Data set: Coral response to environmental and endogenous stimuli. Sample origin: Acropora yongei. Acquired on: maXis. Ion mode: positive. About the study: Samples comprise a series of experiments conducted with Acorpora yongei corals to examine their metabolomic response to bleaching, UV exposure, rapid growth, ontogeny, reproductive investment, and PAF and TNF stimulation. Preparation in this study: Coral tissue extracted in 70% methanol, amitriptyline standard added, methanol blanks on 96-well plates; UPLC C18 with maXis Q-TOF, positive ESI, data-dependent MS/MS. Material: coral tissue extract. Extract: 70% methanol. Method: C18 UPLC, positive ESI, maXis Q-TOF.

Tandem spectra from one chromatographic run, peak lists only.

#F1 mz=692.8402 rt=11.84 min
129.990 18
177.055 19
200.955 40
208.947 24
216.923 37
218.922 19
226.951 100
227.966 18
265.967 20
336.932 36
352.906 19
362.925 30
381.196 18
399.200 18
419.272 25
488.142 18
573.872 18
608.886 19

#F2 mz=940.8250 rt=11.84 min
158.964 17
226.953 100
242.941 22
279.093 18
290.139 20
362.929 18
430.847 18
465.279 19
560.097 16
606.911 21
634.890 23
664.855 17
666.637 16
668.838 16
668.884 17
706.970 18
734.824 16
906.784 17

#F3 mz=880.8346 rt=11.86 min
200.950 17
216.934 19
217.104 83
226.951 66
227.959 19
406.365 17
430.915 23
469.920 29
537.943 20
540.886 22
566.899 24
605.901 22
608.877 100
673.896 20
676.870 25
741.866 26
744.859 23
852.795 17

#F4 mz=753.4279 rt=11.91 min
129.990 6
226.953 22
284.932 6
294.932 11
362.937 11
401.945 6
430.929 7
477.234 8
598.752 6
685.438 100
686.439 32
687.443 26
688.465 8
709.409 17
710.366 9
711.388 12
712.397 7
736.828 6

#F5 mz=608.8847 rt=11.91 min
129.987 9
132.989 8
135.002 8
158.969 7
200.954 100
217.075 8
226.951 46
227.948 9
265.964 14
266.018 9
268.955 13
269.963 8
336.928 14
340.354 7
378.931 9
388.898 7
404.924 7
466.015 7

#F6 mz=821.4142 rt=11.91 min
157.081 14
158.151 14
158.965 11
158.969 18
163.036 13
216.928 12
226.954 27
227.963 11
309.998 14
403.167 12
434.907 11
469.928 12
481.251 12
502.906 13
685.437 100
686.442 58
686.688 13
687.448 19

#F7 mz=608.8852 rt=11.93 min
132.992 10
135.007 14
158.966 17
200.953 100
226.951 25
232.107 13
239.968 9
265.973 16
270.982 17
281.052 10
294.939 8
323.141 9
336.929 26
341.909 10
407.716 8
448.923 11
574.861 11
606.344 10

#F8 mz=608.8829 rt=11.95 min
135.005 22
140.961 13
158.962 12
200.953 100
202.996 12
226.958 48
242.928 11
243.934 13
265.960 16
270.979 22
336.922 31
351.074 14
404.908 16
443.925 11
561.366 12
573.397 13
589.386 15
606.420 25

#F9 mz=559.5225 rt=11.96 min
135.004 16
158.964 36
158.985 16
200.952 26
216.926 44
217.025 20
218.913 17
221.925 15
226.960 15
294.936 20
298.920 16
310.930 14
353.128 15
367.917 18
531.258 16
557.441 18
557.520 15
559.520 100

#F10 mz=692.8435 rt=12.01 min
158.966 22
200.960 18
218.916 14
226.952 100
242.930 18
270.976 21
294.933 16
336.931 29
352.900 29
366.902 19
415.110 15
420.884 28
422.892 16
472.898 19
488.871 25
498.910 25
558.873 16
608.886 19

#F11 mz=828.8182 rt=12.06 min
159.967 17
200.958 26
217.924 17
226.952 100
227.001 17
227.971 22
284.911 17
294.934 20
336.941 17
362.932 44
378.925 18
420.892 55
430.914 20
556.873 17
572.889 18
616.572 20
638.862 17
655.995 19

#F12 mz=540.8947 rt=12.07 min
90.977 10
129.992 14
135.001 16
140.958 12
158.967 9
178.987 9
197.973 10
200.954 100
202.991 11
203.068 14
265.965 10
291.156 10
300.314 10
378.899 9
393.233 10
398.877 10
400.266 14
538.589 9

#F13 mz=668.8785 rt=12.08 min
129.989 11
158.968 31
200.951 19
226.953 100
226.979 11
294.876 11
313.218 11
328.894 12
362.927 14
394.916 14
430.911 28
432.922 12
498.904 18
568.900 12
601.480 11
634.874 15
635.880 12
666.764 13

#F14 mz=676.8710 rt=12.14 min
129.990 10
158.965 10
200.952 100
201.953 10
226.951 42
228.958 13
243.942 10
265.963 28
268.946 18
270.979 27
271.987 11
333.951 11
336.929 63
338.000 11
362.932 10
404.918 26
430.921 17
634.677 14

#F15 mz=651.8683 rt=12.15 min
183.130 13
226.952 100
243.939 16
294.943 23
336.919 14
362.930 15
379.922 25
383.079 16
392.666 14
430.919 28
446.888 16
447.909 20
449.041 15
456.129 14
514.894 13
519.433 13
638.844 15
650.147 14

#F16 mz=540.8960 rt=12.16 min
90.977 6
129.991 7
135.002 13
158.962 8
200.954 100
226.953 10
243.094 7
251.058 6
265.965 7
266.975 7
270.990 9
370.876 9
481.258 6
497.298 6
534.844 7
538.482 6
538.570 6
539.346 7

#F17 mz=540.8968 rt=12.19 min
123.044 12
123.083 11
129.987 11
135.002 26
158.969 13
198.991 10
200.951 100
201.958 11
226.950 12
242.932 14
264.969 11
265.960 12
270.974 10
282.276 11
379.902 12
421.123 13
537.346 10
538.600 12

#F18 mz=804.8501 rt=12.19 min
158.963 37
226.954 100
227.954 33
294.937 18
362.927 35
381.296 22
430.912 18
498.908 19
516.864 21
554.954 24
568.890 23
570.852 20
600.859 22
655.062 18
702.838 18
704.868 22
770.864 26
772.871 19

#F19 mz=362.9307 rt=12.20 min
90.976 16
158.964 100
159.963 16
179.141 22
180.147 26
180.987 17
192.995 19
196.102 15
216.054 18
219.051 19
226.953 40
230.037 18
233.058 21
240.094 17
249.154 19
257.057 17
271.069 21
332.145 18

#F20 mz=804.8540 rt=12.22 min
103.012 16
158.964 32
166.055 23
226.952 100
362.922 23
362.959 19
430.918 35
465.216 19
472.929 20
498.899 22
499.912 20
540.911 20
551.926 17
566.889 19
610.878 18
702.874 17
708.833 18
748.889 20

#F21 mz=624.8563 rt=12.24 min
135.002 12
158.966 44
200.950 29
216.925 13
226.952 100
265.964 14
286.970 15
362.935 12
366.905 15
404.909 13
406.894 13
406.963 12
408.891 13
435.896 13
502.866 12
516.846 12
621.482 13
622.519 13

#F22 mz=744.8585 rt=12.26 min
155.072 19
158.963 61
200.952 57
201.952 28
226.951 100
265.959 54
270.980 17
336.929 83
338.967 19
362.928 29
404.915 27
406.969 20
420.878 17
430.908 17
472.904 26
514.891 16
524.830 18
611.644 17

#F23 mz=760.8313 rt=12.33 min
158.965 39
200.958 18
216.925 28
218.919 23
226.950 100
266.962 16
268.962 20
336.925 20
352.898 31
354.891 20
362.920 31
404.921 17
420.884 30
421.910 17
430.913 42
437.177 18
558.858 17
608.875 33

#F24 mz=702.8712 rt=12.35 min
158.964 10
226.951 100
227.241 2
227.954 6
228.958 2
294.937 13
326.889 2
355.899 3
362.928 30
363.928 5
430.913 7
431.914 3
498.900 4
556.839 2
566.898 4
598.419 2
599.271 2
634.865 2

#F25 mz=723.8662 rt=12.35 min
90.975 18
158.964 15
200.944 21
226.952 100
243.939 17
268.956 18
271.980 18
362.925 38
363.956 18
382.841 16
430.918 31
435.003 16
474.944 17
540.909 26
566.908 17
582.879 18
638.829 16
721.397 16

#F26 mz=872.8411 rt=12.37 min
134.999 15
174.942 15
226.952 100
228.958 14
270.983 15
294.936 24
352.913 17
353.014 15
362.927 29
430.919 17
447.903 15
472.887 17
498.918 19
566.887 29
634.877 21
670.190 16
702.862 16
838.920 17

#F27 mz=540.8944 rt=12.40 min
135.002 14
136.014 13
182.060 9
200.953 100
203.091 8
226.955 21
249.154 8
265.962 26
270.977 17
294.936 8
336.925 53
340.209 7
349.154 8
405.907 10
431.912 7
466.887 8
475.035 10
538.367 12

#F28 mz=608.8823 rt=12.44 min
158.962 20
197.976 11
200.953 99
226.948 18
265.967 21
270.982 28
294.942 12
336.926 100
337.931 11
338.938 12
354.204 12
362.926 17
390.976 11
404.915 34
406.938 11
408.136 11
430.913 21
472.903 12

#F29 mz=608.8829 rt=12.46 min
135.007 18
158.965 22
200.955 79
226.955 39
242.927 13
265.967 42
268.957 15
270.975 24
272.979 17
336.928 100
338.979 13
368.191 12
404.915 40
420.879 13
430.926 13
434.896 16
472.913 14
575.375 15

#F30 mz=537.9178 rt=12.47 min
123.086 16
130.985 18
197.976 16
200.953 100
202.009 19
207.956 15
226.955 26
237.075 24
265.964 17
270.218 17
280.298 15
282.281 18
298.916 17
300.964 16
328.915 14
330.859 14
386.820 14
421.864 15

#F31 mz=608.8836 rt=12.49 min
135.004 20
158.964 18
197.173 13
197.976 11
200.952 100
202.995 10
226.952 39
243.951 12
250.158 9
265.964 16
270.981 23
285.130 10
336.925 31
362.944 11
385.189 9
420.871 9
606.410 13
606.906 10

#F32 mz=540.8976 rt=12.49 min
129.990 16
134.032 9
135.002 17
158.963 16
200.954 100
201.958 10
202.990 11
226.955 12
242.921 10
256.107 10
262.907 10
267.112 10
270.979 14
294.958 10
336.932 13
419.912 10
538.303 8
539.300 10

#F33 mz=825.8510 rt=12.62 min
106.953 18
164.147 20
226.953 100
362.932 22
404.905 18
430.915 23
431.924 18
446.892 17
472.920 25
488.870 29
498.904 18
556.840 25
624.870 25
651.831 17
690.794 17
692.827 17
706.290 22
736.856 21

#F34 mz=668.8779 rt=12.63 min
106.953 20
158.960 50
213.124 19
226.951 100
358.351 18
362.925 22
367.164 15
404.905 25
430.911 84
437.177 19
446.896 24
498.894 28
621.191 16
631.871 17
634.871 19
641.160 17
666.527 18
667.333 15

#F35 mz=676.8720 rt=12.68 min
135.004 15
158.971 16
200.954 58
226.955 24
265.963 29
268.963 18
270.981 32
336.928 100
401.938 15
404.917 85
434.270 15
434.909 16
442.943 14
472.901 52
472.969 15
473.906 21
540.907 15
633.044 16

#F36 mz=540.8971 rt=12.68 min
132.993 12
135.001 25
158.963 11
159.970 12
197.979 15
200.952 100
202.958 11
226.956 35
268.966 11
271.134 10
282.284 12
310.919 10
333.286 19
338.934 15
375.201 11
420.875 10
425.235 10
451.863 10

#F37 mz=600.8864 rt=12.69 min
158.966 31
226.953 100
227.955 18
294.940 13
298.913 12
326.902 20
336.924 21
362.926 32
362.992 13
394.917 14
395.000 13
430.920 35
439.161 14
498.909 16
502.882 13
533.456 13
566.891 24
570.862 13

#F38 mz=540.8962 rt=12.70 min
135.002 11
158.962 14
197.972 14
200.951 100
226.953 9
239.971 7
243.940 18
244.966 9
265.962 14
305.221 9
310.933 11
322.857 8
329.008 10
362.928 7
394.205 10
481.560 9
493.207 10
538.575 7

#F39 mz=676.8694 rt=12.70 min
158.964 12
200.951 28
226.953 53
242.927 13
265.963 44
270.982 20
333.954 13
336.927 100
337.937 19
362.926 18
401.934 34
404.919 68
430.905 24
472.898 28
498.905 12
507.137 15
540.888 14
542.902 12

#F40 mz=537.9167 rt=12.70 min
129.993 11
158.966 12
162.944 12
193.084 18
197.978 43
200.953 100
226.955 48
231.925 15
268.940 12
277.168 12
279.119 18
293.143 19
308.915 12
309.986 11
335.199 12
439.152 14
489.228 13
499.356 11

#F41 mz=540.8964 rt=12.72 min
103.014 10
129.994 13
135.011 8
158.965 15
182.950 7
196.110 10
198.954 8
200.953 100
226.954 15
228.955 8
242.917 7
243.951 9
265.960 7
267.982 9
270.984 14
282.973 9
469.331 8
538.200 9

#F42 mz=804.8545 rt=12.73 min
158.980 17
226.951 100
227.949 23
294.941 18
299.040 15
344.920 15
352.890 22
362.928 63
401.945 18
430.919 25
431.912 24
448.902 17
498.898 24
566.891 16
600.992 16
666.840 16
700.801 19
770.847 21

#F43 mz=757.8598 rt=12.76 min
158.965 21
226.952 100
227.953 21
336.910 19
362.925 19
397.333 21
402.978 19
423.144 18
430.917 36
438.919 19
472.907 20
488.864 33
537.916 19
554.904 22
608.900 19
624.841 33
666.790 20
679.964 19

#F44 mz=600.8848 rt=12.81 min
158.964 50
200.959 14
205.045 13
226.952 100
270.100 11
294.934 17
326.903 15
326.913 11
330.248 10
333.170 15
336.932 11
362.928 57
367.890 12
430.050 10
430.920 30
465.228 12
475.374 13
598.415 11

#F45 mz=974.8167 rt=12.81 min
226.953 86
228.953 18
362.929 41
363.934 25
397.243 10
430.917 100
431.920 14
488.561 10
498.902 44
499.909 25
500.909 20
566.892 69
567.889 23
634.888 37
678.857 11
702.859 23
771.858 10
838.855 11

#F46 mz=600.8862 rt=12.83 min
158.963 31
226.954 100
226.997 17
270.983 17
294.935 17
326.031 17
326.905 26
336.924 17
362.930 62
370.816 17
396.891 17
430.913 47
430.981 19
431.923 18
435.898 17
465.225 17
469.928 19
566.890 62

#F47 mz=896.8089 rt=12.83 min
158.962 23
226.953 100
242.937 18
411.014 20
420.883 18
430.925 20
488.883 22
540.892 30
556.829 18
617.079 23
624.847 42
626.885 30
634.880 36
692.832 32
760.828 25
771.792 21
774.829 18
783.017 19

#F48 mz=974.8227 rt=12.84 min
158.966 34
226.953 57
270.980 14
294.939 21
362.931 67
413.288 14
430.915 100
431.931 16
432.969 17
498.899 42
517.925 13
566.895 48
567.898 22
568.910 12
634.881 45
702.865 18
702.950 13
770.864 14

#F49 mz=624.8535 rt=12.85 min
158.966 19
200.952 39
216.925 67
218.916 22
226.951 100
226.987 14
242.931 15
268.941 18
271.115 12
330.889 15
336.924 14
352.895 20
362.940 14
378.842 16
408.962 13
434.892 14
434.922 17
621.417 12

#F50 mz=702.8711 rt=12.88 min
158.965 9
159.970 2
226.953 100
227.953 3
294.940 12
362.928 24
363.933 4
364.934 2
430.916 15
432.917 4
498.908 2
566.896 2
627.539 2

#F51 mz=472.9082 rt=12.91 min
158.965 19
174.111 15
197.982 19
200.953 100
201.964 17
203.026 16
211.104 15
226.950 45
226.987 20
227.983 12
265.961 24
266.966 12
271.987 18
336.932 13
358.126 17
396.275 14
403.250 13
471.325 13

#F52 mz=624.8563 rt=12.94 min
134.997 13
140.965 13
158.964 29
197.979 11
200.953 15
216.925 37
218.928 11
226.953 100
230.929 15
311.368 11
336.929 15
338.912 12
352.931 16
353.097 12
354.885 14
362.931 26
434.892 11
592.863 12

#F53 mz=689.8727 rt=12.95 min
129.987 18
148.958 15
158.964 48
226.950 100
270.977 15
339.957 14
352.897 16
362.930 64
403.314 17
420.888 34
430.913 60
474.917 15
503.291 15
568.910 14
608.885 19
619.524 15
686.423 15
687.578 15

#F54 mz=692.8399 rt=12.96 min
119.079 16
158.965 45
202.990 18
216.923 19
226.955 100
294.944 34
334.155 16
336.929 27
340.031 16
352.893 22
354.899 38
362.925 38
404.914 25
430.918 16
472.906 25
474.887 19
488.866 22
570.867 18

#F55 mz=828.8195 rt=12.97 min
158.963 35
200.953 14
216.921 19
226.952 100
284.922 15
294.945 15
336.935 29
352.902 28
362.929 36
363.927 18
405.935 17
420.885 30
424.989 19
430.910 27
488.872 18
498.903 19
540.895 36
609.875 16

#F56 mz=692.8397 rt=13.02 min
158.963 33
216.924 27
226.954 100
228.967 18
294.939 38
298.919 16
336.923 27
341.985 15
352.897 18
354.899 15
362.929 21
366.906 15
420.884 17
425.136 15
430.910 14
437.173 15
540.882 24
570.866 14

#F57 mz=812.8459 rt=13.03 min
150.127 32
151.133 18
158.962 17
175.029 18
226.952 100
270.978 20
294.941 27
336.929 30
404.918 42
430.915 31
472.903 60
537.912 28
540.889 66
541.890 28
542.923 25
566.896 17
608.876 47
609.883 21

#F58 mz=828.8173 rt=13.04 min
158.960 38
200.956 30
216.924 24
226.952 100
268.959 28
294.937 28
336.935 21
352.901 23
362.930 58
378.906 15
402.934 16
420.887 38
430.920 25
488.861 21
540.898 19
556.868 15
634.867 20
744.869 15

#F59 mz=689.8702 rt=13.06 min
135.000 13
157.080 12
158.967 14
216.927 17
226.950 100
270.973 14
276.197 12
294.942 20
352.893 16
362.922 57
420.876 37
430.910 15
472.916 26
498.908 13
540.895 18
546.812 13
566.899 12
608.878 15

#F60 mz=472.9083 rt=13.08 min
123.044 13
135.001 10
158.968 13
163.083 13
174.958 9
200.952 100
201.958 9
226.951 17
226.974 9
247.019 9
268.088 9
269.099 12
305.145 13
308.869 13
338.955 10
339.142 11
470.867 9
471.260 9

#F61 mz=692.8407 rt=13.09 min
158.961 18
200.954 31
211.081 13
216.920 33
218.922 20
226.951 100
227.957 20
243.951 12
336.924 27
352.898 20
362.924 37
404.914 18
422.881 27
474.939 15
493.131 13
540.894 22
570.868 12
638.854 15

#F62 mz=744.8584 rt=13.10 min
158.964 38
200.954 68
226.953 61
227.960 7
242.933 8
265.958 10
336.927 100
337.935 9
362.934 11
404.917 52
405.922 10
413.291 8
430.918 15
448.903 7
472.907 30
474.912 9
540.889 12
608.880 11

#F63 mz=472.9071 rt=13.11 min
123.046 25
129.987 18
135.005 26
158.966 34
159.965 21
174.951 19
181.092 18
200.953 100
201.951 18
204.933 21
215.129 16
222.910 19
226.951 26
242.932 19
248.009 17
312.877 18
394.154 20
471.329 26

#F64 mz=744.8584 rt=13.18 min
90.975 7
158.962 23
200.953 56
223.094 7
226.950 41
242.928 8
288.919 8
325.190 7
336.927 100
337.933 10
362.931 34
378.913 7
404.917 46
472.902 21
502.988 7
586.869 7
620.826 8
634.865 8

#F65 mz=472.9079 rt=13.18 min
135.002 20
158.966 33
159.968 18
176.980 14
178.916 12
200.065 11
200.953 100
201.958 12
226.952 18
242.941 14
266.898 11
306.897 12
310.924 12
318.908 14
330.870 12
348.906 14
366.902 14
470.384 14

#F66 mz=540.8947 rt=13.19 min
96.079 5
132.988 9
158.964 11
174.953 5
200.954 100
226.954 17
242.936 8
272.956 5
288.930 6
292.901 5
298.920 5
304.925 5
310.928 12
316.874 5
378.909 6
402.891 5
498.774 5
537.827 5

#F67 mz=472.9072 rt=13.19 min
154.085 16
158.967 18
160.966 16
195.097 16
198.083 17
200.064 19
200.954 100
220.934 28
226.952 29
246.954 21
247.076 16
259.055 19
268.868 19
292.897 23
308.883 19
310.927 28
333.104 17
438.231 16

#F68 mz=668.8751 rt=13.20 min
158.962 49
226.953 100
236.102 16
262.922 19
312.134 20
330.915 26
339.299 17
362.926 57
363.934 18
395.887 19
398.900 21
430.920 54
466.885 60
499.901 27
529.850 17
566.895 22
571.021 17
634.893 23

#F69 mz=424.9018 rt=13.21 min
123.046 17
147.076 16
158.968 17
168.933 17
188.920 13
200.950 14
220.784 16
220.937 100
221.938 24
238.951 15
240.921 13
289.898 14
345.883 16
348.913 18
378.857 18
388.854 14
392.851 15
400.127 14

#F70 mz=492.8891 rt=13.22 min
125.019 9
140.965 8
174.961 9
215.914 8
220.935 100
221.935 8
226.956 12
227.953 9
256.907 9
282.916 8
288.923 38
292.907 11
348.869 10
372.872 9
394.889 9
399.896 8
474.810 8
491.298 9

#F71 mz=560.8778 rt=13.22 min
158.964 38
204.956 11
220.936 73
221.943 10
226.951 26
238.946 15
244.926 11
286.904 11
288.923 100
289.931 20
308.902 12
336.911 13
346.905 11
356.907 12
381.002 11
418.871 15
426.853 11
524.841 13

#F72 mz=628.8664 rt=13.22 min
106.951 8
158.965 16
220.935 9
226.951 24
288.818 9
288.922 100
308.886 10
354.887 12
356.914 9
368.905 8
392.891 7
405.916 7
444.847 9
472.882 7
496.847 8
512.785 7
514.804 8
530.807 9

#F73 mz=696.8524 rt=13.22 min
122.929 13
158.962 30
200.956 10
220.931 17
226.953 33
261.183 10
262.923 11
288.922 100
289.930 11
343.898 11
356.913 11
398.846 10
420.883 10
424.898 21
460.859 10
516.811 18
534.873 11
548.836 10

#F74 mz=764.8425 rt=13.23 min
90.977 15
129.992 11
140.144 15
220.942 25
226.951 74
288.922 100
289.922 18
354.895 13
356.908 52
424.897 33
492.885 12
498.801 13
536.808 11
564.819 12
629.778 16
667.747 13
697.803 13
700.460 11
